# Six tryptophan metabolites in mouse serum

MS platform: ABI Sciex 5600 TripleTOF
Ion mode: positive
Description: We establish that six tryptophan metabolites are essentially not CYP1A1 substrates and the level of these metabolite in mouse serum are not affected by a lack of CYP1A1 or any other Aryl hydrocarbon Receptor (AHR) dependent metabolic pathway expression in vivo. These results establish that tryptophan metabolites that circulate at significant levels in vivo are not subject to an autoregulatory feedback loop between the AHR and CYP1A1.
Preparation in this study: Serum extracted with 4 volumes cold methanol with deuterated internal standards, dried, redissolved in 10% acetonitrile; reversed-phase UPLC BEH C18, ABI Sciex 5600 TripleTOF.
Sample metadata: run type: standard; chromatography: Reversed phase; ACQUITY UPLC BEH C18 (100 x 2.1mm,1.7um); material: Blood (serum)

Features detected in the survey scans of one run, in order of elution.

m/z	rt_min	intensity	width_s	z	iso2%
341.175	17.74	2.5e3	31	-	-
802.579	17.74	1.9e3	24	-	-
831.554	17.74	1.3e3	12	-	-
406.750	17.78	4.0e3	33	-	-
783.061	17.78	3.4e3	43	1	-
791.552	17.78	3.1e3	17	1	-
821.021	17.78	1.7e3	19	-	-
734.568	17.82	2.3e4	185	-	-
812.596	17.82	6.1e3	19	-	-
789.031	17.82	3.8e3	38	-	-
776.564	17.82	2.2e3	26	-	-
857.593	17.82	1.7e3	21	-	-
83.997	17.82	1.4e3	328	-	-
732.551	17.86	7.3e3	100	1	-
744.582	17.86	4.1e3	21	-	-
779.545	17.86	3.9e3	31	-	-
812.605	17.86	3.6e3	26	-	-
770.602	17.86	3.5e3	17	-	-
823.608	17.86	3.2e3	62	-	-
752.553	17.86	2.4e3	12	-	-
786.037	17.86	2.1e3	12	-	-
833.603	17.86	2.0e3	33	-	-
760.580	17.90	1.1e6	48	-	-
797.591	17.90	4.1e3	14	-	-
746.575	17.90	3.4e3	29	-	-
840.559	17.90	3.2e3	24	-	-
409.751	17.90	2.4e3	17	-	-
786.529	17.94	7.6e3	31	-	-
794.061	17.94	3.6e3	19	2	-
860.617	17.94	2.8e3	40	-	-
760.397	17.94	2.5e3	12	-	-
480.331	17.94	2.4e3	29	-	-
742.539	17.94	2.0e3	17	-	-
184.072	17.94	1.3e3	29	-	-
757.154	17.98	6.3e3	24	1	-
779.050	17.98	4.3e3	29	-	-
788.595	17.98	4.1e3	26	-	-
764.599	17.98	3.4e3	36	-	-
757.531	17.98	2.4e3	21	-	-
772.067	17.98	2.3e3	14	-	-
800.029	17.98	1.9e3	43	-	-
757.634	17.98	1.8e3	19	-	-
801.583	17.98	1.7e3	31	-	-
774.563	18.02	5.6e3	17	-	-
798.597	18.02	4.3e3	33	-	-
744.590	18.02	3.5e3	14	-	-
765.518	18.02	3.1e3	14	-	-
412.270	18.02	3.1e3	14	-	-
816.584	18.02	2.1e3	12	-	-
760.697	18.02	1.8e3	21	-	-
787.030	18.06	7.1e3	74	2	-
848.529	18.06	5.3e3	14	-	-
392.279	18.06	2.9e3	31	-	-
795.062	18.06	2.2e3	24	-	-
814.541	18.06	1.5e3	21	-	-
811.600	18.10	1.0e4	318	-	-
778.545	18.10	5.8e3	95	-	-
824.593	18.10	2.4e3	19	-	-
339.183	18.10	1.8e3	21	-	-
406.252	18.10	1.3e3	29	-	-
862.493	18.10	1.3e3	29	-	-
756.159	18.14	1.1e4	59	-	-
407.749	18.14	7.5e3	152	-	-
337.167	18.14	6.6e3	76	-	-
794.593	18.14	5.8e3	17	-	-
860.495	18.14	4.4e3	14	-	-
880.472	18.14	2.7e3	21	-	-
798.556	18.14	2.3e3	17	-	-
802.549	18.14	1.9e3	14	-	-
801.539	18.14	1.4e3	29	-	-
758.568	18.18	1.8e6	116	-	-
780.550	18.18	9.0e4	140	-	-
790.561	18.18	7.8e3	55	-	-
830.563	18.18	4.0e3	29	-	-
750.537	18.18	2.1e3	17	-	-
838.520	18.18	1.9e3	24	-	-
762.589	18.22	5.7e4	185	-	-
757.142	18.22	8.6e3	17	-	-
796.585	18.22	7.6e3	40	-	-
788.537	18.22	6.8e3	43	-	-
758.155	18.22	3.9e3	14	-	-
758.447	18.22	3.7e3	21	-	-
767.539	18.22	3.6e3	21	1	-
757.614	18.22	2.3e3	50	-	-
400.764	18.22	1.5e3	29	-	-
770.060	18.26	8.3e3	38	-	-
822.597	18.26	5.7e3	48	-	-
779.557	18.26	4.6e3	59	-	-
832.597	18.26	3.1e3	17	1	-
857.584	18.26	2.7e3	12	-	-
842.513	18.26	1.6e3	19	-	-
399.769	18.30	5.0e3	40	-	-
408.251	18.30	4.6e3	33	-	-
792.548	18.30	4.6e3	31	1	-
800.044	18.30	3.6e3	24	-	-
790.540	18.30	2.8e3	17	-	-
797.535	18.30	1.6e3	21	-	-
851.587	18.30	1.5e3	26	-	-
776.577	18.33	3.5e3	17	-	-
339.162	18.33	3.0e3	26	-	-
